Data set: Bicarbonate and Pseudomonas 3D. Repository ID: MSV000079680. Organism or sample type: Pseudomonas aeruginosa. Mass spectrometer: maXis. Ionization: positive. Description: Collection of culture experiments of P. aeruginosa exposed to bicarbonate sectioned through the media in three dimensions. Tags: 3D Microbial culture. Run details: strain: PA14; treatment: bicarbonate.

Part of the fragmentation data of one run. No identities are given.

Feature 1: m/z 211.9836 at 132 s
50.062 14
84.955 56
86.100 30
152.946 27
162.899 21
168.066 100
169.067 36
172.944 31
180.905 18
182.075 21
183.091 79
185.100 22
186.963 22
191.774 19
193.109 35
196.061 55
196.092 17
197.069 66
198.071 28
199.077 22

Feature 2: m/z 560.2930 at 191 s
84.041 28
86.091 14
102.048 13
121.074 15
143.116 26
144.123 15
171.063 14
171.110 46
213.085 15
241.075 32
244.129 14
256.202 18
259.094 100
260.094 33
265.113 13
277.100 50
285.211 21
291.923 13
300.166 14
316.150 14
355.182 13
412.732 14
413.236 17
427.801 13
429.202 17
430.213 13
437.164 19
560.292 20

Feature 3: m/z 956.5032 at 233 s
86.101 11
185.089 10
211.143 10
257.077 10
343.147 13
369.295 12
371.192 100
372.196 22
374.324 13
402.160 12
407.254 10
459.260 11
473.248 10
544.802 11
558.318 13
581.336 12
582.341 11
586.339 24
623.336 11
640.605 12
667.234 10
709.139 14
728.383 21
728.418 19
730.400 10
734.990 12
823.817 11
956.511 28

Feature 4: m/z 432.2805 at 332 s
144.974 29
148.088 33
163.107 32
186.870 20
215.116 29
229.121 22
233.113 31
253.144 27
260.163 24
287.889 38
288.878 28
289.091 42
293.209 20
299.113 25
304.983 23
317.169 29
319.136 28
327.094 31
328.141 29
343.206 22
381.120 25
391.143 25
397.078 25
412.284 24
414.762 23
415.224 30
425.440 20
432.279 100

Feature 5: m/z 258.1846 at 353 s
50.959 9
84.077 11
109.025 12
117.074 16
130.063 18
131.070 16
144.040 11
144.083 10
145.043 11
158.057 10
159.066 85
160.068 22
165.068 10
171.085 9
172.074 55
180.053 9
184.073 20
185.094 11
186.090 9
187.093 10
198.102 14
201.095 12
205.129 14
225.044 10
233.049 11
242.152 12
256.166 10
258.187 100

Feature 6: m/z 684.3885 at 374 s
270.185 82
271.189 20
272.201 100
273.204 21
437.197 12
438.195 7

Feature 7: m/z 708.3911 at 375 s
96.915 7
164.920 7
184.071 8
270.186 7
275.176 9
276.126 8
285.059 8
292.069 8
295.118 8
323.172 7
340.996 7
341.169 7
397.806 9
419.805 7
420.958 8
436.686 7
437.193 100
438.195 59
438.278 8
444.367 10
453.157 10
472.867 8
479.752 8
490.223 8
502.182 7
565.124 7
573.386 9
596.169 7

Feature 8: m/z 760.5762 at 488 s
164.920 9
184.071 100
185.076 10
197.243 9
208.061 9
213.109 11
234.115 9
305.243 9
325.262 9
349.279 13
352.149 9
372.231 11
378.304 15
390.129 8
403.372 13
407.234 9
407.286 8
421.240 11
431.224 9
435.333 8
439.307 13
477.278 9
519.151 8
534.597 10
552.508 9
661.623 8
670.637 9
760.579 16

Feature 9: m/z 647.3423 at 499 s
180.085 13
205.121 11
281.320 13
287.323 12
289.142 13
305.861 12
319.229 12
321.239 32
322.244 13
329.207 16
341.225 20
345.275 12
347.254 22
349.272 26
360.256 23
363.244 19
365.170 11
365.223 16
365.284 12
378.340 11
389.273 13
397.200 12
407.323 13
457.065 12
469.213 15
495.134 12
529.393 11
647.339 100

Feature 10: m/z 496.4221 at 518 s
67.071 10
135.105 13
143.109 14
164.209 14
188.155 12
212.147 12
228.234 13
231.090 12
238.964 12
240.133 15
245.109 13
260.207 12
270.314 14
283.204 11
289.149 11
317.215 14
318.210 14
321.199 12
361.231 12
367.282 14
376.682 12
380.294 13
381.306 14
382.367 13
398.227 15
452.906 15
478.778 12
494.565 100

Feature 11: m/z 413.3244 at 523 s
95.083 8
110.099 8
114.087 10
115.074 8
119.083 9
127.108 11
128.112 10
139.113 9
153.057 12
161.133 8
172.913 9
173.130 12
209.152 8
227.020 10
231.138 9
235.160 9
239.050 8
264.260 9
280.174 8
314.206 9
346.155 10
349.306 8
366.189 10
369.277 10
378.300 8
410.463 10
411.284 9
413.324 100

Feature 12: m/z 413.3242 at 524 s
95.082 13
109.100 16
121.098 15
130.061 14
145.101 18
149.132 23
153.049 12
160.100 21
165.132 14
166.925 17
170.145 13
184.076 12
187.133 14
191.029 13
193.153 12
203.110 13
204.174 12
209.129 12
244.008 13
250.085 12
264.265 14
275.720 14
295.258 13
312.302 13
369.273 11
387.151 12
410.486 14
413.322 100

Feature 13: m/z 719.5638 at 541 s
95.082 7
124.999 4
184.073 100
185.077 15
577.518 35
577.581 4
578.529 13
579.524 5
719.564 10

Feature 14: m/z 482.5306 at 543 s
82.965 19
97.099 21
101.069 17
124.052 23
133.094 19
140.013 17
161.078 18
167.998 13
193.905 16
199.058 37
213.008 13
225.158 15
227.260 13
245.221 14
247.177 16
258.275 15
261.225 14
285.141 16
294.317 14
301.146 14
326.889 13
341.295 15
346.311 15
397.134 16
435.260 14
480.350 14
480.553 26
482.531 100

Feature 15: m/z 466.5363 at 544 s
113.068 11
132.096 10
141.064 10
172.858 13
183.063 10
197.018 10
199.054 24
200.049 11
200.068 10
201.161 13
219.070 11
221.064 11
243.289 12
254.097 10
259.164 12
286.334 13
309.128 12
328.185 10
332.346 10
336.264 10
345.258 10
386.296 11
391.230 10
418.301 12
421.329 10
436.746 12
450.503 10
466.536 100

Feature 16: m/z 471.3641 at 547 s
95.082 15
116.046 11
124.076 12
138.966 11
155.102 13
163.095 12
181.909 17
184.881 11
194.088 14
197.056 13
209.080 16
211.131 11
212.210 15
221.116 12
237.151 12
243.096 17
286.313 18
375.336 12
387.867 12
405.363 12
408.394 13
423.325 11
427.283 13
432.331 12
450.046 13
469.323 12
469.355 11
471.368 100

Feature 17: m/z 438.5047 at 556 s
81.067 13
83.045 11
86.092 14
93.066 20
95.080 10
112.047 14
116.102 12
121.100 27
123.115 21
132.098 11
133.101 12
152.153 12
153.122 11
154.032 11
165.165 10
198.085 10
202.145 10
211.100 12
219.034 10
254.141 14
281.190 10
294.319 10
302.928 10
320.299 10
349.260 10
390.290 10
391.280 12
438.503 100

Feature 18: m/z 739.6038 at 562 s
67.006 13
133.084 13
164.006 13
173.070 13
184.072 70
185.076 33
186.081 22
202.038 14
230.151 16
268.116 13
284.818 12
287.158 13
289.243 12
331.733 17
344.223 15
348.292 14
375.321 13
377.311 22
379.244 13
381.299 100
381.355 15
382.300 44
415.321 17
417.338 13
493.238 14
594.293 12
599.502 19
603.589 15

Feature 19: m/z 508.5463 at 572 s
91.055 6
97.099 8
148.127 8
153.106 6
177.166 8
184.074 7
198.136 8
217.086 8
223.173 10
240.115 7
243.109 6
254.288 6
256.261 7
268.299 8
282.312 9
285.303 8
309.268 7
316.246 7
340.359 11
341.327 7
363.248 7
382.348 7
434.252 6
460.341 12
492.549 18
496.055 8
506.402 7
508.547 100

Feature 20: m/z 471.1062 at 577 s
110.070 18
111.113 15
116.050 72
129.149 16
131.092 16
132.098 16
132.983 17
136.087 17
172.115 100
173.116 37
174.113 19
184.025 15
199.001 15
201.090 17
203.153 18
207.062 14
211.028 18
269.997 15
288.040 14
298.261 14
308.293 14
341.283 14
353.318 16
422.310 15
425.338 15
425.387 14
468.545 25
471.107 17

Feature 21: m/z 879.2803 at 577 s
172.115 7
184.068 5
210.073 4
305.976 11
471.105 100
471.171 6
472.106 20
472.191 4
473.102 69
473.192 5
474.107 14
475.100 8
617.546 6
875.630 5

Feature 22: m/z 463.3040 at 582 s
95.080 30
97.072 32
111.054 39
113.097 43
121.100 30
124.089 39
151.034 30
157.159 35
215.186 30
236.139 43
242.279 30
243.192 42
270.301 38
292.977 34
295.125 32
299.275 36
319.261 30
330.189 32
334.261 30
339.167 30
346.199 39
351.173 59
371.331 43
407.210 31
415.333 32
415.361 29
461.359 46
463.301 100

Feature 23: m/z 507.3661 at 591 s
79.051 24
101.069 28
130.163 28
135.084 35
147.040 30
165.128 30
195.104 56
205.127 25
230.272 28
251.202 28
252.158 29
254.285 27
256.265 27
291.268 39
337.201 25
341.165 25
379.182 25
405.175 29
459.377 39
459.426 29
463.342 25
467.342 25
492.552 38
504.533 27
505.322 60
505.338 25
505.358 55
507.366 100

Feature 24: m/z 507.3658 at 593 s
85.097 33
97.074 39
109.104 41
111.094 35
116.049 33
124.085 32
139.151 35
142.119 35
147.108 32
149.027 34
154.096 35
210.108 33
243.140 32
254.287 77
256.265 82
263.179 37
270.321 43
282.308 49
285.157 41
286.304 57
306.213 31
308.283 35
458.375 35
462.384 36
465.347 35
492.552 52
505.342 49
507.368 100

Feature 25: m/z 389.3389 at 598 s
92.056 18
93.065 12
95.082 12
107.048 11
117.072 10
121.039 17
127.114 12
135.098 13
146.065 14
149.022 100
149.130 14
150.030 11
155.107 12
157.902 13
167.992 13
179.179 12
180.114 12
197.112 12
207.141 12
209.154 11
224.111 11
269.129 11
270.229 13
277.254 12
296.333 11
306.132 12
387.178 12
389.341 22

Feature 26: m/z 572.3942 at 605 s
118.087 10
121.063 10
124.087 10
163.145 10
165.111 21
166.096 10
167.115 9
209.123 12
220.131 25
231.120 11
237.213 10
248.126 29
251.202 9
266.142 25
267.140 9
288.123 10
348.144 20
375.338 12
400.249 22
404.224 10
444.388 9
452.258 10
454.180 13
460.262 23
461.278 13
507.346 9
512.375 24
572.391 100

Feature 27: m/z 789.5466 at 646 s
115.070 15
116.066 16
157.134 17
173.088 13
184.072 100
186.077 12
199.138 13
211.068 12
242.056 17
242.078 13
321.239 13
344.271 14
346.171 13
351.207 13
366.246 14
399.355 14
443.308 15
447.259 14
509.362 13
605.548 29
606.553 22
617.400 18
617.520 13
618.521 14
786.504 33
786.590 19
787.600 14
789.547 89

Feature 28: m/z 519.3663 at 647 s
79.049 9
101.068 9
124.083 16
132.100 10
152.052 9
212.149 9
232.245 9
251.240 9
263.168 9
266.140 10
270.277 9
270.316 21
275.040 10
361.317 9
407.240 28
408.239 20
454.391 12
459.392 10
460.295 9
461.289 10
473.394 9
480.422 10
480.517 39
481.504 16
517.375 22
517.418 20
517.503 15
519.364 100

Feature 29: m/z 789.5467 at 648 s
125.083 16
127.157 13
184.074 100
207.095 13
233.088 12
233.109 13
247.010 14
255.130 14
279.090 23
282.150 12
326.231 12
334.166 14
341.106 13
350.264 12
352.727 14
365.250 15
377.260 13
454.336 17
455.175 14
477.334 14
505.381 15
570.414 14
605.555 13
647.496 12
651.510 13
727.515 17
787.609 16
789.552 68

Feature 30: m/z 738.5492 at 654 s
107.079 4
120.964 4
144.028 4
164.009 4
184.073 37
185.075 4
231.139 5
235.050 4
253.071 6
260.162 16
277.181 4
278.099 4
335.295 4
369.281 6
415.394 4
451.308 4
465.265 4
489.806 4
499.288 4
573.297 4
601.522 7
615.821 4
683.492 4
697.472 4
734.581 5
735.510 6
735.585 8
738.550 100

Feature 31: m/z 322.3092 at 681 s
95.082 15
97.054 12
110.067 18
133.027 17
135.075 10
137.090 13
139.106 10
146.061 12
158.049 14
158.077 14
160.906 9
163.972 13
165.099 14
194.154 10
195.089 14
201.045 14
237.149 13
239.127 12
249.149 9
251.808 11
265.094 13
276.242 12
279.087 9
280.094 11
294.248 11
319.301 10
320.171 12
322.312 100

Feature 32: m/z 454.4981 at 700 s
85.096 11
101.072 17
125.068 15
147.120 12
153.086 17
165.091 15
165.124 11
181.143 12
203.209 11
212.054 13
212.231 12
226.251 25
227.254 14
228.276 12
238.141 11
240.226 14
254.280 28
269.217 17
282.324 11
283.317 11
287.276 12
357.279 12
406.300 12
408.447 13
411.282 17
415.139 16
416.302 13
454.499 100

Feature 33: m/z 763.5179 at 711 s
48.056 5
79.113 6
97.073 7
101.069 100
102.072 7
102.128 7
130.095 5
135.876 5
164.014 7
174.110 6
184.072 28
185.078 7
186.078 5
215.163 6
222.155 6
245.081 5
360.031 6
484.174 6
520.323 7
563.110 6
578.525 5
599.505 6
604.455 7
621.512 6
676.541 6
747.521 6
760.581 10
763.516 12

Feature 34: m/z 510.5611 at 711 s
207.122 9
236.240 9
245.228 10
248.244 10
252.273 11
254.286 15
255.287 17
256.271 11
258.286 11
264.277 16
265.272 14
282.316 37
283.320 11
284.294 11
286.312 27
294.136 11
326.354 9
327.234 10
381.303 9
442.359 9
470.385 9
472.462 10
481.139 9
492.553 21
508.366 12
508.549 63
508.582 34
510.565 100

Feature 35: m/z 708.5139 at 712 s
80.943 4
134.063 4
157.127 4
184.071 6
190.121 4
259.221 4
358.437 4
375.226 4
439.203 5
449.390 4
495.270 42
496.276 17
496.468 6
501.939 5
551.331 100
552.331 25
553.334 9
607.107 4
607.394 97
608.397 27
609.398 21
643.510 6
663.455 70
664.459 43
665.452 9
687.470 6
706.495 5
708.514 6

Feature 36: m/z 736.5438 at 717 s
104.107 9
133.084 12
174.123 11
181.044 10
183.110 11
184.073 100
184.176 11
185.074 26
190.132 12
260.163 9
301.077 9
306.144 9
319.332 11
320.271 9
344.228 9
367.991 10
415.237 9
419.228 12
449.347 11
482.954 9
496.339 10
565.282 9
617.507 15
664.328 11
694.266 11
733.403 9
733.619 11
734.576 23

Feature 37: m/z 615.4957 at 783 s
124.087 16
140.074 16
146.034 14
150.139 12
205.115 14
210.116 13
219.061 15
229.118 12
239.149 14
247.176 12
265.162 15
273.168 12
288.142 11
311.259 13
343.228 14
345.220 13
347.295 19
410.937 16
443.266 12
512.989 12
525.390 11
566.482 12
574.296 11
577.430 12
594.477 11
612.540 12
613.526 28
615.496 100

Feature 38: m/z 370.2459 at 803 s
74.097 16
95.090 13
107.058 25
124.084 100
125.086 11
127.047 15
135.073 11
148.087 32
148.945 11
172.926 10
189.001 10
206.827 11
210.840 12
242.845 12
247.242 12
247.915 12
254.149 14
255.893 14
259.931 15
268.265 30
270.867 11
272.987 14
301.856 12
308.816 12
324.331 18
324.825 13
325.331 11
352.325 14
